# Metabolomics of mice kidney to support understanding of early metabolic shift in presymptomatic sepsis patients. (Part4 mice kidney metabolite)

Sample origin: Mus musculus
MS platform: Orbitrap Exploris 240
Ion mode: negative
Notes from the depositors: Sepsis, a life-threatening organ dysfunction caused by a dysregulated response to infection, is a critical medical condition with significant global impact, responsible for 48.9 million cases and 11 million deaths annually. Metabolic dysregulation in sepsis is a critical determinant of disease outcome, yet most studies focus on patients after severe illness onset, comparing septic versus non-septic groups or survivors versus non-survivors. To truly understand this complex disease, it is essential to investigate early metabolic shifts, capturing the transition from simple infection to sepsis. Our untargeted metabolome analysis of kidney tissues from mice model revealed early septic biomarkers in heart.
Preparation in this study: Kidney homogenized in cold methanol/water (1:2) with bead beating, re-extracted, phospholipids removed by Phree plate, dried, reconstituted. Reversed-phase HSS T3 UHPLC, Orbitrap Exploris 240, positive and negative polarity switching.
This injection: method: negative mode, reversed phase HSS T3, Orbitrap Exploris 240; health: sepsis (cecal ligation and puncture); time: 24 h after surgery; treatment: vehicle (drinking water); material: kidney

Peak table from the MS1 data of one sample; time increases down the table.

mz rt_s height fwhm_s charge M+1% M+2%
325.014 331 5.9e4 3 - - -
199.007 331 5.7e4 7 - - -
475.983 331 4.0e5 4 1 24 -
400.179 331 3.9e5 3 - - -
435.147 331 3.9e5 3 - - -
414.212 331 3.7e5 2 1 38 9
616.290 331 3.6e5 3 - - -
273.055 331 3.2e5 4 - - -
640.253 331 3.0e5 3 - - -
607.269 331 2.7e5 3 - - -
255.045 331 2.6e5 3 - - -
304.079 331 2.5e5 3 - - -
442.173 331 2.5e5 3 1 36 -
588.344 331 2.4e5 3 - - -
154.089 331 2.0e5 3 - - -
447.177 331 2.0e5 3 - - -
171.116 331 2.0e5 3 - - -
513.163 331 2.0e5 3 - - -
685.285 331 1.8e5 3 - - -
357.214 331 1.5e5 3 - - -
488.178 331 1.4e5 3 - - -
603.107 331 1.3e5 3 - - -
288.157 331 1.2e5 5 - - -
113.989 331 1.2e5 9 - - -
437.144 331 1.2e5 3 - - -
240.109 331 1.1e5 3 - - -
302.080 331 8.0e4 3 - - -
129.019 331 7.9e4 3 - - -
405.073 331 6.4e4 3 - - -
368.194 331 6.4e4 3 - - -
457.145 331 6.2e4 3 - - -
187.109 331 5.9e4 5 - - -
310.118 332 4.2e5 3 - - -
489.166 332 3.2e5 3 - - -
386.005 332 2.4e5 2 - - -
388.134 332 2.3e5 3 - - -
375.977 332 1.5e5 3 - - -
312.115 332 1.2e5 3 - - -
503.101 332 1.0e5 3 - - -
717.406 332 8.8e4 3 - - -
407.194 332 8.8e4 3 - - -
536.224 332 8.7e4 3 - - -
315.049 332 7.8e4 3 - - -
357.226 332 6.8e4 4 - - -
766.040 332 6.3e4 3 - - -
399.172 332 5.8e4 3 - - -
392.128 333 2.0e5 2 - - -
435.111 333 1.7e5 3 - - -
550.111 333 1.4e5 3 - - -
723.309 333 8.7e4 4 - - -
332.183 333 8.5e4 3 - - -
555.192 333 3.3e5 2 - - -
168.030 333 2.9e5 3 - - -
301.152 333 1.9e5 5 - - -
316.152 333 1.7e5 5 - - -
427.097 333 1.2e5 3 - - -
362.139 333 1.2e5 3 - - -
375.188 333 1.1e5 3 - - -
406.162 333 7.8e4 3 - - -
669.184 333 7.8e4 2 - - -
472.291 333 7.1e4 4 - - -
401.216 333 7.0e4 3 - - -
294.123 333 6.8e4 3 - - -
232.931 334 4.1e5 3 1 15 -
351.144 334 3.6e5 3 - - -
479.241 334 3.4e5 3 - - -
188.942 334 3.4e5 3 1 12 -
373.209 334 2.6e5 3 - - -
371.266 334 2.5e5 3 - - -
213.124 334 2.4e5 7 1 7 -
318.167 334 2.4e5 3 - - -
587.006 334 2.4e5 3 1 48 -
416.251 334 2.2e5 2 - - -
381.154 334 2.0e5 3 - - -
229.937 334 1.9e5 6 - - -
315.167 334 1.9e5 3 - - -
157.931 334 1.8e5 5 - - -
185.947 334 1.8e5 3 - - -
345.178 334 1.7e5 3 - - -
143.952 334 1.6e5 6 - - -
399.114 334 1.5e5 3 - - -
432.226 334 1.5e5 3 - - -
387.223 334 1.5e5 3 - - -
427.078 334 1.3e5 3 - - -
353.141 334 1.3e5 3 - - -
294.030 334 1.3e5 3 - - -
375.225 334 1.2e5 3 - - -
175.942 334 1.1e5 6 - - -
378.163 334 1.1e5 3 - - -
437.084 334 1.1e5 3 - - -
299.936 334 1.1e5 4 - - -
186.934 334 1.0e5 4 - - -
610.137 334 1.0e5 3 - - -
117.056 334 9.9e4 3 - - -
530.244 334 9.6e4 3 - - -
361.172 334 9.4e4 4 - - -
297.939 334 9.3e4 4 - - -
191.020 334 9.2e4 4 - - -
374.049 334 8.9e4 3 - - -
141.936 334 8.5e4 6 - - -
383.152 334 8.5e4 6 - - -
253.968 334 8.4e4 4 - - -
421.927 334 8.3e4 4 - - -
442.053 334 7.4e4 3 - - -
606.125 334 7.4e4 3 - - -
205.035 334 7.4e4 3 - - -
189.940 334 7.3e4 6 - - -
349.011 334 7.1e4 3 - - -
575.006 334 6.8e4 3 - - -
308.007 334 5.9e4 4 - - -
387.189 334 5.8e4 3 - - -
266.012 334 5.7e4 2 - - -
418.039 335 4.2e5 4 - - -
388.176 335 4.0e5 3 - - -
302.172 335 2.9e5 3 - - -
497.063 335 2.9e5 3 1 26 -
426.072 335 2.4e5 4 - - -
661.134 335 2.4e5 3 1 39 -
466.192 335 1.8e5 3 - - -
304.134 335 1.6e5 3 - - -
318.010 335 1.6e5 4 1 18 -
343.198 335 1.3e5 3 - - -
346.162 335 1.3e5 3 - - -
395.170 335 1.3e5 3 - - -
390.173 335 1.2e5 3 - - -
420.034 335 1.1e5 4 - - -
472.077 335 1.1e5 3 - - -
459.171 335 9.4e4 3 - - -
591.151 335 9.3e4 3 - - -
280.041 335 7.3e4 5 - - -
433.071 335 6.9e4 3 - - -
245.096 335 6.7e4 16 - - -
265.004 335 3.8e5 5 1 11 -
501.080 335 3.4e5 3 1 34 29
467.933 335 3.2e5 5 1 34 -
495.232 335 3.2e5 2 - - -
361.105 335 2.6e5 3 - - -
676.187 335 2.6e5 3 - - -
302.136 335 2.6e5 3 - - -
408.177 335 1.5e5 3 1 22 -
254.976 335 1.3e5 5 - - -
377.989 335 1.0e5 5 - - -
359.194 335 9.6e4 3 - - -
441.045 335 7.7e4 3 - - -
322.980 335 7.3e4 5 - - -
316.963 335 5.9e4 5 - - -
542.061 336 3.1e5 3 1 25 -
382.006 336 2.9e5 3 1 15 32
496.055 336 2.0e5 5 - - -
471.294 336 1.3e5 3 - - -
312.951 336 1.1e5 5 - - -
337.008 336 1.0e5 3 - - -
544.292 336 8.9e4 3 - - -
354.999 336 8.5e4 4 - - -
367.961 336 7.9e4 5 - - -
300.963 336 7.7e4 3 - - -
359.230 336 7.5e4 3 - - -
347.037 336 7.4e4 3 - - -
455.932 336 7.2e4 5 - - -
306.999 336 7.1e4 5 - - -
548.305 337 2.5e5 3 1 27 -
599.302 337 2.4e5 3 1 28 -
400.170 337 2.4e5 3 - - -
298.966 337 2.0e5 3 - - -
485.310 337 1.9e5 3 1 22 -
531.315 337 1.6e5 3 - - -
468.187 337 1.6e5 3 - - -
376.981 337 1.6e5 3 - - -
371.977 337 1.4e5 3 - - -
540.315 337 1.2e5 3 - - -
288.937 337 1.1e5 6 - - -
373.974 337 9.4e4 3 - - -
546.203 337 8.9e4 3 - - -
432.210 337 8.5e4 3 - - -
290.934 337 7.6e4 5 - - -
321.972 337 7.0e4 3 - - -
158.908 337 6.0e4 4 - - -
606.307 337 5.9e4 3 - - -
452.192 337 1.3e5 3 - - -
530.208 337 9.4e4 3 - - -
123.902 337 9.0e4 5 - - -
304.097 337 6.9e4 3 - - -
163.941 337 6.3e4 11 - - -
125.873 338 3.1e5 11 - - -
346.047 338 2.2e5 3 - - -
127.870 338 2.1e5 11 - - -
207.931 338 1.9e5 12 - - -
336.018 338 1.8e5 3 - - -
211.918 338 1.5e5 11 - - -
316.151 338 1.3e5 6 - - -
197.902 338 1.0e5 11 - - -
568.310 338 1.0e5 3 - - -
346.209 338 9.6e4 3 - - -
604.287 338 8.6e4 3 - - -
669.849 338 8.6e4 2 2 63 -
631.306 338 8.2e4 3 - - -
682.303 338 8.1e4 3 - - -
134.988 338 7.8e4 11 - - -
257.914 338 7.3e4 16 - - -
522.257 338 6.6e4 3 - - -
465.120 338 6.1e4 3 - - -
216.981 338 5.7e4 3 - - -
92.920 338 5.7e4 11 - - -
160.842 339 3.9e5 33 - - -
332.183 339 2.9e5 3 1 14 -
325.990 339 1.4e5 3 - - -
442.032 339 1.1e5 3 - - -
402.149 339 9.7e4 3 - - -
187.861 339 8.8e4 12 - - -
324.133 339 8.0e4 3 - - -
765.917 339 7.8e4 3 - - -
168.836 339 5.9e4 11 - - -
162.839 339 3.8e5 33 - - -
288.156 339 2.0e5 3 - - -
432.003 339 1.3e5 3 - - -
330.167 339 1.1e5 3 - - -
354.144 339 1.1e5 3 - - -
432.160 339 9.6e4 4 - - -
170.833 339 8.4e4 12 - - -
302.136 339 8.2e4 3 - - -
471.222 339 6.4e4 3 - - -
189.858 339 5.8e4 11 - - -
459.221 340 2.1e5 3 1 22 -
424.057 340 1.9e5 3 - - -
239.053 340 1.6e5 4 - - -
414.028 340 1.5e5 3 - - -
404.000 340 1.3e5 3 1 42 52
245.114 340 1.1e5 3 - - -
635.807 340 9.7e4 3 2 58 -
415.231 340 8.6e4 3 - - -
375.225 340 6.1e4 3 - - -
344.182 341 2.2e5 3 - - -
317.126 341 1.8e5 3 - - -
393.128 341 1.8e5 3 - - -
407.192 341 1.2e5 3 - - -
267.073 341 8.8e4 3 - - -
379.060 341 8.6e4 3 - - -
302.172 341 8.4e4 3 - - -
656.411 341 7.8e4 3 - - -
379.175 341 6.0e4 3 - - -
457.192 341 5.7e4 3 - - -
306.008 341 3.9e5 3 - - -
316.036 341 3.3e5 3 - - -
331.112 341 2.8e5 3 - - -
341.984 341 2.6e5 3 - - -
272.162 341 1.9e5 3 - - -
343.981 341 1.6e5 3 - - -
317.045 341 1.1e5 4 - - -
308.005 341 1.1e5 3 - - -
380.230 341 8.5e4 3 - - -
399.273 341 7.8e4 3 - - -
360.178 341 6.2e4 4 - - -
386.154 341 6.1e4 3 - - -
710.494 341 6.0e4 3 - - -
436.134 342 9.7e4 3 - - -
371.194 342 8.8e4 4 - - -
625.843 342 8.3e4 3 2 76 -
249.063 342 7.2e4 3 - - -
748.436 342 6.1e4 3 - - -
238.969 343 2.6e5 3 - - -
910.939 343 1.3e5 3 2 95 -
444.210 343 7.3e4 3 - - -
813.484 343 6.4e4 3 - - -
541.263 343 3.8e5 3 1 25 -
316.188 343 3.3e5 3 - - -
332.183 343 2.5e5 3 - - -
346.162 343 1.9e5 3 - - -
167.928 343 8.0e4 11 - - -
238.858 343 7.5e4 5 - - -
326.830 343 7.0e4 33 - - -
441.176 343 7.0e4 2 - - -
430.180 343 6.5e4 3 - - -
511.793 343 5.7e4 11 - - -
227.894 344 2.1e5 11 - - -
217.866 344 2.1e5 6 - - -
429.235 344 1.4e5 3 - - -
389.053 344 1.3e5 3 - - -
219.845 344 1.1e5 11 - - -
344.055 344 5.8e4 3 - - -
131.035 345 3.1e5 3 - - -
338.183 345 1.6e5 3 - - -
358.123 345 1.5e5 3 - - -
164.836 345 1.2e5 16 - - -
379.024 345 1.1e5 3 - - -
172.868 345 1.0e5 33 - - -
368.995 345 1.0e5 3 - - -
205.840 345 9.2e4 6 - - -
452.176 345 8.8e4 3 - - -
374.159 345 8.1e4 3 - - -
432.160 345 7.7e4 3 - - -
370.992 345 7.2e4 3 - - -
354.144 345 6.8e4 2 - - -
231.871 345 6.4e4 10 - - -
561.282 345 6.3e4 3 - - -
215.869 345 3.3e5 6 - - -
229.874 345 1.8e5 11 - - -
126.881 345 1.8e5 33 - - -
170.871 345 1.5e5 33 - - -
183.848 345 1.3e5 15 - - -
371.266 345 1.3e5 3 - - -
128.878 345 1.3e5 13 - - -
712.473 345 1.1e5 3 - - -
385.161 345 1.1e5 3 - - -
256.955 345 9.8e4 11 - - -
221.843 345 8.7e4 10 - - -
185.845 345 8.7e4 11 - - -
307.856 345 8.5e4 33 - - -
881.514 345 8.3e4 3 2 78 -
757.364 345 8.0e4 3 - - -
248.887 345 7.1e4 11 - - -
261.007 345 6.0e4 4 - - -
455.226 345 5.7e4 4 - - -
273.109 346 2.0e5 3 - - -
279.135 347 3.8e5 3 - - -
593.311 347 2.8e5 3 2 60 -
277.119 347 2.6e5 4 1 9 -
471.294 347 2.3e5 3 - - -
357.214 347 1.2e5 3 - - -
157.872 347 1.1e5 33 - - -
302.172 347 9.5e4 3 - - -
308.988 347 4.1e5 4 - - -
526.102 347 4.0e5 3 - - -
281.099 347 3.0e5 3 - - -
254.080 347 2.7e5 3 - - -
344.965 347 2.7e5 3 - - -
317.020 347 2.6e5 4 - - -
318.029 347 2.2e5 3 - - -
194.046 347 2.2e5 3 - - -
477.257 347 1.9e5 2 - - -
301.026 347 1.7e5 3 - - -
309.997 347 1.6e5 3 - - -
421.209 347 1.5e5 3 - - -
286.091 347 1.5e5 3 - - -
290.115 347 1.3e5 3 - - -
288.156 347 1.3e5 3 - - -
445.200 347 1.3e5 3 - - -
146.082 347 1.2e5 3 - - -
403.183 347 1.2e5 3 - - -
244.100 347 1.2e5 3 - - -
530.168 347 1.1e5 3 - - -
383.011 347 7.4e4 3 - - -
380.942 347 6.9e4 3 - - -
358.071 347 6.9e4 3 - - -
256.077 347 6.3e4 3 - - -
351.970 347 5.8e4 3 - - -
272.023 348 3.0e5 3 - - -
527.110 348 2.9e5 3 - - -
162.982 348 2.4e5 94 - - -
543.108 348 1.8e5 3 - - -
155.874 348 1.7e5 33 - - -
507.131 348 1.5e5 3 - - -
288.067 348 1.5e5 4 - - -
380.183 348 1.4e5 5 - - -
461.172 348 1.2e5 3 - - -
403.068 348 9.9e4 3 - - -
313.026 348 9.3e4 3 - - -
329.998 348 9.3e4 4 - - -
203.082 348 8.7e4 3 - - -
304.996 348 7.5e4 3 - - -
350.172 348 7.4e4 3 - - -
378.945 348 7.2e4 3 - - -
417.953 348 7.2e4 3 - - -
386.016 348 6.5e4 4 - - -
219.101 348 6.1e4 3 - - -
100.004 348 5.7e4 3 - - -
382.101 349 3.1e5 3 - - -
331.141 349 1.2e5 3 - - -
230.997 349 1.2e5 3 - - -
466.223 349 1.2e5 3 1 46 -
386.204 349 8.7e4 3 - - -
380.031 349 8.3e4 3 - - -
348.160 349 1.8e5 3 - - -
272.162 349 1.2e5 3 - - -
365.159 349 1.2e5 3 - - -
443.176 349 1.2e5 3 - - -
226.120 349 1.1e5 5 - - -
329.183 349 1.0e5 3 - - -
385.008 349 9.6e4 5 - - -
316.152 349 9.3e4 4 - - -
274.141 349 8.3e4 3 - - -
332.031 350 2.1e5 3 - - -
456.294 350 2.0e5 3 - - -
400.170 350 1.6e5 3 - - -
402.178 350 1.5e5 3 - - -
823.468 350 1.2e5 3 2 73 -
338.136 350 8.0e4 3 - - -
506.238 350 6.0e4 3 - - -
245.114 351 3.7e5 3 - - -
741.427 351 1.7e5 3 1 38 -
227.104 351 1.4e5 3 - - -
322.003 351 1.4e5 3 - - -
311.974 351 1.1e5 3 - - -
473.187 351 1.1e5 3 - - -
320.129 351 9.1e4 3 - - -
395.170 351 8.0e4 3 - - -
313.971 351 6.8e4 3 - - -
507.235 351 6.5e4 3 - - -
320.010 351 5.7e4 3 - - -
366.015 351 3.7e5 3 - - -
512.113 351 3.3e5 3 - - -
